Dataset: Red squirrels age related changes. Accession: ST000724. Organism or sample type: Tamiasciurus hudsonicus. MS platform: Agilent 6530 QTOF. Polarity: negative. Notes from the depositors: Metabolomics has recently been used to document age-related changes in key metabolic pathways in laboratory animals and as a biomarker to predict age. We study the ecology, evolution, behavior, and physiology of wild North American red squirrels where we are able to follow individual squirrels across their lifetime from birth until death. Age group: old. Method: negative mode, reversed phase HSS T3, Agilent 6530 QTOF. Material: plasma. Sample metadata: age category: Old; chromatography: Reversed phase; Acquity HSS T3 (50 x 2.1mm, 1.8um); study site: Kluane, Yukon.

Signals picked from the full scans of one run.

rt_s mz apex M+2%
90 201.084 2.4e3 -
90 85.030 1.9e3 -
90 156.915 1.8e3 -
90 264.048 1.6e3 -
91 371.120 5.9e3 -
91 306.051 2.6e3 -
91 188.048 5.7e3 -
91 201.088 2.7e3 -
91 250.038 2.6e3 -
91 133.013 2.4e3 -
91 324.101 1.6e3 -
92 171.027 9.2e3 -
92 283.102 5.8e3 -
92 256.115 4.6e3 -
92 164.835 4.2e3 -
92 292.926 2.3e3 -
92 200.057 1.8e3 -
92 385.099 2.3e3 -
92 338.182 1.8e3 -
92 383.109 1.7e3 -
93 73.030 1.0e4 -
93 160.998 7.3e3 -
93 253.092 7.1e3 -
93 229.069 5.6e3 -
93 239.022 4.4e3 -
93 245.061 3.9e3 -
93 218.049 2.2e3 -
93 315.073 2.0e3 -
94 174.077 5.0e3 -
94 143.035 4.9e3 -
94 266.045 3.6e3 -
94 232.082 2.7e3 -
95 359.099 7.7e3 19
96 197.024 2.4e3 -
96 144.066 1.9e3 -
97 252.089 8.5e3 -
97 283.159 3.6e3 -
97 165.039 3.2e3 -
97 264.050 2.0e3 -
97 288.022 1.7e3 -
97 382.991 1.7e3 -
97 257.957 1.6e3 -
97 420.150 2.9e3 -
97 255.960 2.4e3 -
97 159.029 2.0e3 -
98 147.065 9.3e3 -
98 265.044 5.4e3 -
98 226.072 2.3e3 -
98 129.019 9.1e3 -
98 183.034 3.3e3 -
98 313.059 2.1e3 -
100 128.051 2.7e3 -
100 160.061 3.9e3 -
101 162.048 2.0e3 -
101 326.033 1.6e3 -
102 410.132 3.5e3 -
102 265.042 3.1e3 -
103 203.055 1.2e4 -
103 195.810 3.7e3 -
103 199.804 2.3e3 -
104 273.072 5.3e3 -
104 197.807 4.1e3 -
104 227.067 3.1e3 -
104 128.054 2.7e3 -
104 220.066 2.2e3 -
104 133.050 4.3e3 -
105 393.018 1.9e3 -
107 227.904 1.8e3 -
107 393.102 7.3e3 -
107 229.068 1.8e3 -
108 145.051 5.3e3 -
108 131.034 9.3e3 -
108 187.026 5.6e3 -
108 413.131 2.6e3 -
108 202.074 1.9e3 -
109 677.086 3.3e3 -
109 399.115 1.9e3 -
109 219.077 2.4e3 -
109 302.068 1.8e3 -
110 617.093 2.4e3 -
110 218.996 1.7e3 -
112 282.084 6.8e3 -
112 625.122 3.9e3 -
112 847.200 9.7e3 13
112 550.166 7.1e3 -
112 803.236 6.9e3 9
112 655.105 5.7e3 16
112 586.143 5.3e3 40
112 818.247 4.5e3 12
112 88.988 2.2e3 -
112 318.061 1.9e3 -
112 841.196 1.9e3 -
112 619.107 1.7e3 -
113 571.131 7.4e3 57
113 615.095 6.9e3 -
113 205.035 5.6e3 -
113 357.098 4.4e3 -
113 427.916 2.9e3 96
113 292.140 2.8e3 -
113 391.940 1.8e3 -
